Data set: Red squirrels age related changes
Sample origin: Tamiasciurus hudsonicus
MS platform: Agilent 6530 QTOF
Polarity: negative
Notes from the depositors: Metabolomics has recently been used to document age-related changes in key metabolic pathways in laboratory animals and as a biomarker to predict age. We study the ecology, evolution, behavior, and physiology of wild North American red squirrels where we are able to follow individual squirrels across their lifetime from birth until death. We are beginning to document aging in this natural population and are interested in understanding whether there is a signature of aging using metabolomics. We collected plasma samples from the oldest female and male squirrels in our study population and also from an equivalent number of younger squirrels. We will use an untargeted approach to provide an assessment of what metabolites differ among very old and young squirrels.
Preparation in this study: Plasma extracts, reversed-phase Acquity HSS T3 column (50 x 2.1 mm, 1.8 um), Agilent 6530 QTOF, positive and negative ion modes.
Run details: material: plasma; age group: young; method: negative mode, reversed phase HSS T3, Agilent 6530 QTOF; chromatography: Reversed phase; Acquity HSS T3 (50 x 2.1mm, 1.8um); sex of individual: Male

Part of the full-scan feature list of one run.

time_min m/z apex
22.28 461.326 1.9e3
22.28 599.311 1.8e3
22.28 361.237 1.6e3
22.28 744.298 1.4e3
22.29 487.296 2.8e3
22.29 613.266 2.5e3
22.29 664.379 2.0e3
22.29 441.179 1.5e3
22.29 445.180 1.4e3
22.30 343.082 3.9e3
22.30 544.335 1.5e3
22.30 563.305 1.3e3
22.31 526.294 6.2e3
22.32 271.228 6.7e3
22.32 766.554 1.3e3
22.33 947.610 7.9e3
22.33 794.537 5.0e3
22.33 645.491 3.0e3
22.33 447.135 2.3e3
22.33 257.213 1.6e3
22.34 327.255 5.3e3
22.34 367.191 4.9e3
22.34 631.475 3.5e3
22.34 295.227 2.9e3
22.34 520.268 1.9e3
22.34 534.305 1.7e3
22.34 428.131 1.4e3
22.34 973.626 6.1e3
22.34 656.377 5.1e3
22.34 512.335 1.3e3
22.35 676.305 4.9e3
22.35 634.340 3.4e3
22.35 598.292 2.8e3
22.35 546.283 2.4e3
22.35 997.623 2.3e3
22.35 624.345 1.5e3
22.35 600.297 1.5e3
22.36 423.310 1.9e3
22.36 744.295 1.4e3
22.36 110.976 1.3e3
22.37 251.201 8.2e3
22.37 658.337 7.3e3
22.37 660.363 6.9e3
22.37 866.519 2.2e3
22.37 313.273 2.1e3
22.37 380.130 1.7e3
22.38 738.392 3.5e3
22.38 578.345 3.4e3
22.38 662.352 2.9e3
22.38 389.160 2.8e3
22.38 239.201 2.5e3
22.38 145.926 1.8e3
22.38 764.440 1.7e3
22.38 946.544 1.6e3
22.38 117.928 1.3e3
22.38 788.418 1.3e3
22.38 824.462 1.3e3
22.39 762.421 5.9e3
22.39 381.260 5.2e3
22.39 409.306 4.5e3
22.39 604.319 4.1e3
22.39 709.307 3.8e3
22.39 712.399 3.5e3
22.39 369.242 2.7e3
22.39 174.955 2.5e3
22.39 706.397 2.5e3
22.39 325.273 2.4e3
22.39 163.897 2.3e3
22.39 119.908 2.2e3
22.39 620.356 2.2e3
22.39 890.533 2.1e3
22.39 887.551 1.9e3
22.39 606.320 1.9e3
22.39 463.307 1.8e3
22.39 906.537 1.8e3
22.39 433.296 1.7e3
22.39 146.925 1.6e3
22.39 694.382 1.6e3
22.39 323.254 1.6e3
22.39 136.889 1.5e3
22.39 794.440 1.5e3
22.39 407.282 1.3e3
22.39 353.200 1.3e3
22.39 736.425 1.3e3
22.39 930.536 1.2e3
22.39 726.418 7.6e3
22.39 305.179 7.0e3
22.39 550.352 4.8e3
22.39 719.335 4.2e3
22.39 241.217 3.5e3
22.39 690.398 2.9e3
22.39 134.891 2.6e3
22.39 441.282 2.1e3
22.39 413.272 2.1e3
22.39 716.394 1.9e3
22.39 341.269 1.9e3
22.39 102.935 1.4e3
22.39 888.531 1.4e3
22.39 711.300 1.4e3
22.39 718.386 1.4e3
22.39 748.408 1.4e3
22.40 551.359 8.0e3
22.40 173.927 4.0e3
22.40 129.936 3.5e3
22.40 451.307 3.3e3
22.40 703.335 2.6e3
22.40 544.318 2.2e3
22.41 635.342 7.7e3
22.41 639.281 2.3e3
22.41 491.351 1.6e3
22.42 652.295 7.1e3
22.42 465.308 3.1e3
22.44 421.206 1.9e3
22.44 399.276 7.1e3
22.44 653.298 3.4e3
22.44 281.248 2.4e3
22.44 401.225 2.4e3
22.45 425.327 5.2e3
22.45 385.240 3.4e3
22.45 578.221 2.0e3
22.46 957.592 3.5e3
22.46 832.507 2.1e3
22.46 405.237 1.6e3
22.46 594.345 1.3e3
22.47 592.360 7.3e3
22.47 297.243 6.8e3
22.47 664.384 5.6e3
22.47 702.328 4.6e3
22.47 624.310 4.2e3
22.47 792.573 2.0e3
22.47 163.897 1.7e3
22.47 603.500 1.5e3
22.48 339.215 4.6e3
22.48 682.391 3.4e3
22.48 686.384 2.6e3
22.48 608.351 2.5e3
22.48 548.332 2.4e3
22.48 174.955 2.0e3
22.48 692.296 1.4e3
22.48 119.908 1.4e3
22.49 666.397 5.5e3
22.49 319.159 3.2e3
22.49 431.314 2.5e3
22.49 796.458 2.4e3
22.49 812.458 2.2e3
22.49 788.444 2.1e3
22.49 870.511 2.0e3
22.49 275.175 2.0e3
22.49 764.433 2.0e3
22.49 946.531 1.8e3
22.49 892.532 1.7e3
22.49 928.521 1.4e3
22.49 524.336 7.6e3
22.49 356.130 6.1e3
22.49 582.357 5.0e3
22.49 400.157 4.7e3
22.49 752.437 4.5e3
22.49 327.127 4.5e3
22.49 375.133 4.4e3
22.49 650.397 3.6e3
22.49 538.335 3.5e3
22.49 748.547 3.1e3
22.49 457.283 2.5e3
22.49 346.100 2.5e3
22.49 414.138 2.4e3
22.49 718.421 2.2e3
22.49 285.160 2.0e3
22.49 357.141 2.0e3
22.49 134.892 1.9e3
22.49 740.426 1.9e3
22.49 530.306 1.7e3
22.49 852.489 1.6e3
22.49 303.231 1.6e3
22.49 932.532 1.4e3
22.49 597.347 1.4e3
22.49 342.150 1.3e3
22.49 365.105 1.3e3
22.49 656.376 1.3e3
22.50 573.492 5.9e3
22.50 559.476 5.1e3
22.50 273.208 4.9e3
22.50 477.391 3.8e3
22.50 676.384 2.1e3
22.50 377.131 1.9e3
22.50 872.524 1.9e3
22.50 724.430 1.7e3
22.50 606.339 1.5e3
22.50 596.345 1.4e3
22.50 662.394 1.3e3
22.50 987.640 1.3e3
22.51 436.284 6.4e3
22.51 710.423 4.4e3
22.51 736.547 4.1e3
22.51 681.382 1.6e3
22.52 494.326 4.4e3
22.52 640.295 4.2e3
22.52 626.281 4.0e3
22.52 363.253 3.5e3
22.52 750.452 3.1e3
22.52 528.310 2.1e3
22.52 423.277 2.0e3
22.53 612.307 4.2e3
22.53 668.382 3.0e3
22.53 415.285 2.9e3
22.53 369.238 2.8e3
22.53 830.512 1.7e3
22.53 489.312 1.5e3
22.54 301.217 5.3e3
22.54 383.259 1.9e3
22.54 864.511 1.6e3
22.54 303.233 1.5e3
22.54 391.464 1.5e3
22.54 499.288 1.3e3
22.54 876.520 1.3e3
22.54 367.244 6.2e3
22.54 712.439 5.0e3
22.54 283.192 3.3e3
22.54 691.401 2.7e3
22.54 864.500 1.6e3
22.54 913.528 1.4e3
22.54 938.523 1.3e3
22.55 660.360 6.4e3
22.55 888.528 5.1e3
22.55 684.405 4.8e3
22.55 794.449 2.9e3
22.55 516.323 2.8e3
22.55 645.555 2.5e3
22.55 353.202 2.4e3
22.55 786.559 1.6e3
22.55 632.373 1.4e3
22.55 192.929 1.3e3
22.55 532.335 1.3e3
22.55 990.543 1.3e3
22.56 337.154 3.5e3
22.56 756.431 3.4e3
22.56 778.450 3.2e3
22.56 438.300 3.2e3
22.56 923.535 2.9e3
22.56 858.503 2.2e3
22.56 782.442 2.0e3
22.56 734.421 1.7e3
22.56 802.460 1.7e3
22.56 134.865 1.6e3
22.56 595.356 1.5e3
22.56 940.536 1.3e3
22.56 868.515 1.3e3
22.57 790.452 6.3e3
22.57 504.310 5.9e3
22.57 664.416 5.8e3
22.57 770.447 5.0e3
22.57 730.416 4.3e3
22.57 726.421 4.1e3
22.57 808.455 3.4e3
22.57 776.440 2.5e3
22.57 760.431 2.4e3
22.57 652.377 2.4e3
22.57 912.519 2.2e3
22.57 396.117 2.0e3
22.57 746.426 2.0e3
22.57 824.468 1.8e3
22.57 810.467 1.8e3
22.57 705.413 1.7e3
22.57 806.449 1.7e3
22.57 894.517 1.7e3
22.57 840.479 1.6e3
22.57 880.503 1.6e3
22.57 392.167 1.4e3
22.57 459.309 1.3e3
22.57 379.158 1.3e3
22.58 377.144 6.0e3
22.58 889.580 5.3e3
22.58 826.477 5.2e3
22.58 816.462 3.7e3
22.58 335.177 3.3e3
22.58 413.191 2.9e3
22.58 407.159 2.5e3
22.58 882.520 2.5e3
22.58 265.217 2.4e3
22.58 457.282 2.2e3
22.58 449.324 2.1e3
22.58 736.423 2.0e3
22.58 676.407 2.0e3
22.58 707.405 1.6e3
22.58 668.389 1.5e3
22.59 450.171 7.2e3
22.59 657.370 5.6e3
22.59 406.146 5.4e3
22.59 738.427 4.7e3
22.59 425.149 4.7e3
22.59 702.404 3.0e3
22.59 464.153 2.5e3
22.59 804.469 2.4e3
22.59 893.563 2.2e3
22.59 640.368 1.8e3
22.59 278.368 1.7e3
22.59 550.351 1.5e3
22.59 876.555 6.0e3
22.60 462.300 7.2e3
22.60 654.311 4.5e3
22.60 508.341 4.4e3
22.60 626.323 3.3e3
22.61 580.362 6.6e3
22.61 297.243 5.0e3
22.61 770.458 2.1e3
22.61 788.490 1.5e3
22.61 845.538 1.5e3
22.61 633.379 1.3e3
22.62 716.416 7.6e3
22.62 451.341 5.1e3
22.62 255.232 1.4e3
22.62 538.351 1.4e3
22.62 929.531 1.3e3
22.63 708.412 6.5e3
22.63 728.437 5.8e3
22.63 426.172 4.7e3
22.63 712.405 4.6e3
22.63 696.410 4.4e3
22.63 745.579 3.4e3
22.63 914.536 2.9e3
22.63 678.401 2.7e3
22.63 759.596 2.5e3
22.63 635.388 2.4e3
22.63 440.154 1.8e3
22.63 786.461 1.6e3
22.63 483.306 1.4e3
22.63 836.497 1.4e3
22.64 694.422 6.4e3
22.64 382.146 3.6e3
22.64 750.427 3.3e3
22.64 766.445 2.6e3
22.64 764.444 2.4e3
22.64 796.462 2.1e3
22.64 898.518 1.9e3
22.64 936.542 1.7e3
22.64 806.460 1.5e3
22.64 822.475 1.5e3
22.64 784.450 1.5e3
22.64 609.367 1.5e3
22.64 608.359 1.4e3
22.64 850.502 1.3e3
22.64 622.375 8.1e3
22.64 599.508 6.6e3
22.64 922.531 5.6e3
22.64 906.532 5.1e3
22.64 585.492 5.1e3
22.64 890.539 5.0e3
22.64 904.521 4.7e3
22.64 542.337 4.7e3
22.64 299.229 3.3e3
22.64 464.314 3.0e3
22.64 690.411 3.0e3
22.64 620.363 2.8e3
22.64 930.536 2.7e3
22.64 863.552 2.7e3
22.64 866.520 2.6e3
22.64 401.152 2.5e3
22.64 764.453 2.4e3
22.64 900.525 2.0e3
22.64 353.143 1.9e3
22.64 864.517 1.8e3
22.64 808.465 1.8e3
22.64 880.515 1.8e3
22.64 884.509 1.7e3
22.64 774.450 1.7e3
22.64 816.471 1.7e3
22.64 732.428 1.6e3
22.64 353.196 1.5e3
22.64 894.533 1.5e3
22.64 676.394 1.4e3
22.64 958.537 1.4e3
22.65 367.247 7.5e3
22.65 381.260 7.5e3
22.65 672.369 6.1e3
22.65 874.527 3.8e3
22.65 720.416 2.9e3
22.65 948.542 2.9e3
22.65 872.520 2.6e3
22.65 858.512 2.5e3
22.65 896.519 2.4e3
22.65 842.487 2.2e3
22.65 375.275 2.1e3
22.65 916.542 2.1e3
22.65 461.324 2.0e3
22.65 744.431 1.9e3
22.65 414.174 1.8e3
22.65 889.532 1.7e3
22.65 802.476 1.5e3
22.65 780.447 1.4e3
22.65 856.507 1.4e3
22.65 954.542 1.4e3
22.65 918.533 1.4e3
22.66 706.416 4.0e3
22.66 648.385 3.2e3
22.66 670.396 2.8e3
22.66 834.499 2.4e3
22.66 936.554 2.1e3
22.66 595.351 1.7e3
22.66 327.259 1.6e3
22.66 848.499 1.4e3
22.66 832.487 1.4e3
